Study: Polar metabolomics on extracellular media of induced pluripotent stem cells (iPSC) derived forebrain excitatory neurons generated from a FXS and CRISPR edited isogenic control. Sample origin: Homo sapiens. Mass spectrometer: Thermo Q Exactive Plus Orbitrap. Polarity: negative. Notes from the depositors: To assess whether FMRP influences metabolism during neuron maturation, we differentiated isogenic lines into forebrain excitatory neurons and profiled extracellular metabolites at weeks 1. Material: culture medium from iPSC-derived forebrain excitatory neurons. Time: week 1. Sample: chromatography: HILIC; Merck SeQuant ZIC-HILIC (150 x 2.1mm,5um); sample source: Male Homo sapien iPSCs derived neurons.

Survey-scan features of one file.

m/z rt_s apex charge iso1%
311.912 458 9.6e4 - -
203.093 458 9.6e4 - -
255.100 458 9.3e4 - -
147.030 458 9.3e4 - -
178.061 458 9.2e4 - -
155.035 458 8.9e4 - -
188.057 458 8.7e4 - -
199.073 458 8.7e4 - -
165.077 458 8.5e4 - -
158.035 458 8.5e4 - -
242.104 458 8.5e4 - -
159.030 458 8.4e4 - -
238.072 458 8.0e4 - -
331.919 458 7.8e4 - -
143.035 458 7.8e4 - -
229.084 458 7.7e4 - -
218.104 458 7.4e4 - -
112.922 458 7.4e4 - -
151.062 458 7.3e4 - -
172.051 458 7.2e4 - -
170.046 458 7.0e4 - -
212.057 458 6.8e4 - -
227.104 458 6.7e4 - -
185.046 458 6.6e4 - -
115.029 458 6.6e4 - -
158.054 458 6.6e4 - -
244.084 458 6.6e4 - -
201.088 458 6.6e4 - -
252.100 458 6.4e4 - -
254.105 458 6.4e4 - -
267.100 458 6.3e4 - -
366.886 458 6.3e4 - -
172.070 458 6.1e4 - -
268.902 458 6.1e4 - -
215.093 458 5.8e4 - -
275.935 458 5.7e4 - -
190.062 458 5.7e4 - -
227.069 458 5.6e4 - -
246.099 458 5.4e4 - -
117.045 458 5.3e4 - -
234.930 458 5.1e4 - -
259.921 458 4.6e4 - -
350.050 458 4.6e4 1 23
187.073 458 4.4e4 - -
259.985 458 4.4e4 - -
249.089 458 4.3e4 - -
149.035 458 4.2e4 - -
258.100 458 4.0e4 - -
146.862 458 3.9e4 - -
263.105 458 3.9e4 - -
273.111 458 3.7e4 - -
207.088 458 3.7e4 - -
256.084 458 3.6e4 - -
234.099 458 3.4e4 - -
296.127 458 3.4e4 - -
231.100 458 3.3e4 - -
238.084 458 3.3e4 - -
259.095 458 3.2e4 - -
279.100 458 3.2e4 - -
250.085 458 3.1e4 - -
260.918 458 3.1e4 - -
298.106 458 3.0e4 - -
224.057 458 3.0e4 - -
233.924 458 1.4e5 - -
406.903 458 1.0e5 1 18
232.084 458 5.9e4 - -
335.902 458 3.1e4 - -
258.921 459 2.4e5 - -
246.057 459 2.3e5 1 10
377.086 459 2.0e5 1 17
346.891 459 1.7e5 1 16
148.863 459 1.5e5 - -
310.902 459 1.2e5 1 21
287.912 459 1.1e5 - -
94.003 459 7.9e4 - -
104.024 459 7.9e4 - -
197.957 459 7.5e4 - -
262.784 459 7.1e4 - -
218.067 459 6.0e4 - -
145.061 459 5.7e4 - -
182.861 459 5.6e4 - -
248.114 459 5.2e4 - -
202.803 459 4.9e4 - -
177.041 459 4.4e4 - -
179.859 459 4.0e4 - -
220.101 459 3.6e4 - -
246.806 459 3.3e4 - -
103.039 459 3.3e4 - -
340.104 459 3.1e4 - -
306.013 459 2.9e4 - -
364.889 460 1.4e5 1 25
268.801 460 1.2e5 - -
257.925 460 6.5e4 - -
134.882 461 2.5e5 - -
157.907 461 2.2e5 - -
158.081 461 1.4e5 - -
363.023 461 1.3e5 1 10
180.859 461 1.2e5 - -
152.883 461 1.2e5 - -
150.886 461 1.0e5 - -
234.921 461 9.4e4 - -
177.859 461 8.3e4 - -
370.869 461 7.3e4 1 22
135.944 461 7.0e4 - -
169.830 461 6.7e4 - -
210.842 461 6.6e4 - -
170.828 461 6.5e4 - -
264.781 461 6.3e4 - -
286.047 461 6.1e4 - -
171.831 461 5.9e4 - -
78.958 461 5.6e4 - -
176.858 461 5.3e4 - -
288.877 461 5.1e4 - -
267.035 461 4.7e4 - -
346.879 461 4.0e4 1 21
442.867 461 3.4e4 - -
183.075 461 3.1e4 - -
290.906 461 3.1e4 - -
304.016 461 3.0e4 - -
379.115 462 2.7e5 1 15
284.049 462 2.5e5 - -
206.072 462 1.0e5 - -
200.806 462 9.2e4 - -
266.804 462 7.3e4 - -
135.894 462 7.0e4 - -
348.888 462 6.9e4 - -
198.808 462 6.8e4 - -
144.865 462 6.7e4 - -
192.066 462 5.9e4 - -
204.825 462 5.5e4 - -
289.909 462 5.4e4 - -
362.027 462 4.7e4 - -
338.050 462 4.5e4 - -
260.787 462 3.8e4 - -
156.865 462 3.5e4 - -
272.795 462 3.2e4 - -
236.077 463 1.1e5 - -
236.114 463 7.8e4 - -
172.829 464 1.3e5 - -
270.798 464 9.9e4 - -
117.018 464 9.2e4 - -
116.034 464 8.8e4 - -
102.018 464 7.2e4 - -
128.899 464 5.0e4 - -
250.093 464 4.0e4 - -
143.053 464 3.3e4 - -
160.841 465 2.2e5 - -
129.018 465 9.5e4 - -
260.998 465 8.7e4 - -
211.973 465 7.2e4 - -
213.971 465 7.2e4 - -
201.801 465 4.6e4 - -
174.828 465 4.6e4 - -
88.003 465 3.3e4 - -
319.007 465 3.2e4 - -
168.835 467 1.7e5 - -
338.063 467 1.1e5 1 9
136.862 467 7.0e4 - -
161.064 467 3.9e4 - -
187.097 467 3.5e4 - -
115.002 467 3.1e4 - -
396.021 467 3.3e4 - -
117.020 468 8.9e4 - -
371.137 468 8.1e4 - -
172.035 468 7.7e4 - -
144.066 468 7.6e4 - -
142.040 468 7.4e4 - -
94.003 468 7.1e4 - -
176.046 468 6.9e4 - -
223.073 468 6.3e4 - -
182.046 468 5.9e4 - -
151.061 468 5.9e4 - -
137.046 468 5.4e4 - -
158.054 468 4.9e4 - -
175.996 468 4.6e4 - -
197.082 468 4.5e4 - -
132.039 468 4.5e4 - -
149.054 468 4.5e4 - -
118.003 468 4.4e4 - -
180.077 468 4.3e4 - -
227.951 468 4.1e4 - -
98.035 468 4.1e4 - -
215.056 468 4.0e4 - -
112.050 468 3.7e4 - -
229.948 468 3.2e4 - -
240.100 468 3.2e4 - -
94.971 468 3.2e4 - -
370.140 468 3.1e4 - -
345.080 468 4.7e4 - -
246.922 470 1.7e5 - -
167.107 470 3.4e4 - -
136.050 471 2.6e5 - -
295.056 471 6.3e4 1 9
293.010 471 5.7e4 - -
119.946 471 4.7e4 - -
210.945 471 4.7e4 - -
311.033 471 4.6e4 - -
368.125 471 6.1e4 - -
178.006 473 1.8e5 - -
248.919 473 1.1e5 - -
143.070 473 5.0e4 - -
135.030 473 3.9e4 - -
185.154 473 3.5e4 - -
94.037 473 3.4e4 - -
117.045 473 3.3e4 - -
339.032 473 3.3e4 - -
107.037 474 5.3e4 - -
193.065 474 4.7e4 - -
170.046 474 4.7e4 - -
115.029 474 4.4e4 - -
421.144 474 4.3e4 1 13
203.057 474 4.2e4 - -
253.915 474 4.1e4 - -
172.051 474 4.1e4 - -
329.006 474 4.0e4 - -
181.051 474 3.5e4 - -
302.086 474 3.2e4 - -
190.062 474 3.1e4 - -
317.050 474 5.9e4 - -
118.044 475 1.6e5 - -
118.043 475 6.9e4 - -
135.970 475 6.8e4 - -
308.116 475 5.4e4 - -
177.041 475 4.9e4 - -
217.072 475 4.5e4 - -
330.003 476 5.4e4 - -
378.137 477 1.6e5 1 23
118.090 477 9.8e4 - -
146.045 477 4.9e4 - -
120.995 477 4.7e4 - -
90.932 477 3.8e4 - -
166.017 477 3.1e4 - -
117.055 477 3.0e4 - -
108.032 477 2.9e4 - -
400.131 478 1.8e5 1 16
394.114 478 1.3e5 - -
293.029 478 9.9e4 - -
301.134 478 6.7e4 1 8
519.178 478 6.6e4 1 47
174.008 478 6.2e4 - -
180.033 478 4.8e4 - -
295.024 478 4.6e4 - -
281.151 478 4.2e4 - -
191.980 478 4.0e4 - -
275.065 478 3.3e4 - -
261.067 478 3.2e4 - -
223.108 478 3.0e4 - -
553.129 479 4.9e4 1 39
122.063 480 1.6e5 - -
119.047 480 1.5e5 - -
412.087 480 1.2e5 - -
75.027 480 8.7e4 - -
416.096 480 5.9e4 - -
414.082 480 4.4e4 1 18
265.148 480 4.0e4 - -
291.092 480 3.8e4 - -
78.966 480 3.8e4 - -
436.138 480 3.5e4 - -
94.971 480 3.0e4 - -
295.096 480 1.9e5 1 21
541.174 480 4.2e4 1 39
413.085 480 3.3e4 - -
307.095 480 2.9e4 - -
207.080 481 2.1e5 - -
281.073 481 1.7e5 1 15
275.056 481 1.0e5 - -
460.168 481 1.0e5 1 19
292.017 481 8.6e4 - -
329.139 481 8.2e4 - -
422.114 481 6.9e4 1 14
535.156 481 6.6e4 - -
185.046 481 5.9e4 - -
146.965 481 5.0e4 - -
400.119 481 4.7e4 1 19
302.128 481 4.4e4 - -
340.070 481 4.4e4 - -
246.099 481 3.8e4 - -
144.044 481 3.8e4 - -
215.056 481 3.6e4 - -
131.043 481 3.4e4 - -
245.095 481 3.3e4 - -
239.068 481 3.2e4 - -
294.111 481 3.1e4 - -
261.095 481 3.0e4 - -
557.138 481 2.9e4 - -
290.088 483 2.6e5 - -
242.052 483 1.8e5 - -
158.042 483 1.4e5 - -
305.104 483 1.3e5 - -
203.057 483 5.4e4 - -
123.901 483 5.4e4 - -
102.018 483 4.8e4 - -
108.038 484 1.3e5 - -
134.071 484 1.3e5 - -
212.053 484 1.1e5 - -
114.018 484 1.1e5 - -
135.030 484 9.2e4 - -
118.056 484 8.5e4 - -
199.062 484 8.1e4 - -
137.046 484 7.5e4 - -
176.082 484 7.3e4 - -
213.078 484 7.3e4 - -
158.030 484 6.6e4 - -
140.045 484 6.4e4 - -
172.070 484 5.4e4 - -
244.083 484 4.8e4 - -
167.107 484 4.4e4 - -
303.055 484 4.2e4 - -
143.070 484 4.1e4 - -
263.105 484 3.1e4 - -
115.002 484 3.0e4 - -
281.061 484 3.1e4 - -
108.019 485 2.6e5 - -
138.066 485 1.4e5 - -
200.053 485 1.3e5 - -
100.039 485 1.2e5 - -
117.020 485 1.0e5 - -
161.082 485 8.9e4 - -
158.071 485 8.8e4 - -
164.082 485 8.5e4 - -
151.061 485 7.8e4 - -
165.077 485 7.7e4 - -
180.077 485 7.1e4 - -
199.073 485 7.0e4 - -
135.019 485 6.3e4 - -
148.062 485 6.2e4 - -
104.024 485 5.3e4 - -
211.097 485 4.8e4 - -
158.054 485 4.0e4 - -
100.003 485 3.9e4 - -
90.932 485 3.6e4 - -
187.097 485 3.3e4 - -
399.046 485 3.1e4 - -
317.085 486 4.4e4 - -
237.091 487 2.1e5 - -
271.091 487 1.5e5 1 13
307.103 487 8.7e4 - -
417.188 487 6.4e4 - -
154.054 487 4.5e4 - -
262.094 487 3.1e4 - -
329.040 488 5.3e4 - -
316.115 488 4.9e4 - -
267.066 488 4.0e4 - -
196.072 488 3.7e4 - -
200.173 488 3.0e4 - -
191.057 490 1.1e5 - -
229.084 490 8.0e4 - -
162.030 490 7.1e4 - -
115.029 490 6.5e4 - -
223.073 490 6.2e4 - -
227.105 490 6.2e4 - -
240.089 490 5.8e4 - -
220.083 490 5.6e4 - -
187.072 490 5.5e4 - -
264.100 490 5.1e4 - -
230.068 490 5.1e4 - -
249.089 490 3.8e4 - -
231.099 490 3.7e4 - -
227.069 490 3.7e4 - -
260.115 490 3.6e4 - -
240.100 490 3.2e4 - -
258.100 490 3.1e4 - -
244.120 490 3.1e4 - -
253.120 490 3.0e4 - -
176.056 491 2.3e5 - -
154.055 491 6.8e4 - -
95.013 491 6.4e4 - -
112.984 491 3.5e4 - -
278.981 491 2.9e4 - -
334.126 493 2.5e5 1 17
176.043 493 2.4e5 - -
143.034 493 1.7e5 - -
87.007 493 1.7e5 - -
119.034 493 1.3e5 - -
283.030 493 8.6e4 - -
349.162 493 7.0e4 - -
92.046 493 6.1e4 - -
132.029 493 4.6e4 - -
94.037 493 4.1e4 - -
141.016 493 4.1e4 - -
144.044 493 3.7e4 - -
110.071 494 1.9e5 - -
155.058 494 1.5e5 - -
547.170 494 9.2e4 - -
228.990 494 5.8e4 - -
359.120 494 5.4e4 - -
139.006 494 5.2e4 - -
220.101 494 5.0e4 - -
258.047 494 4.6e4 - -
162.055 494 3.2e4 - -
153.016 494 3.1e4 - -
184.097 494 3.1e4 - -
85.028 496 2.5e5 - -
137.035 496 2.4e5 - -
331.114 496 2.2e5 1 14
160.081 496 1.7e5 - -
307.115 496 1.5e5 - -
365.052 496 1.4e5 - -
125.023 496 1.2e5 - -
286.102 496 9.1e4 1 7
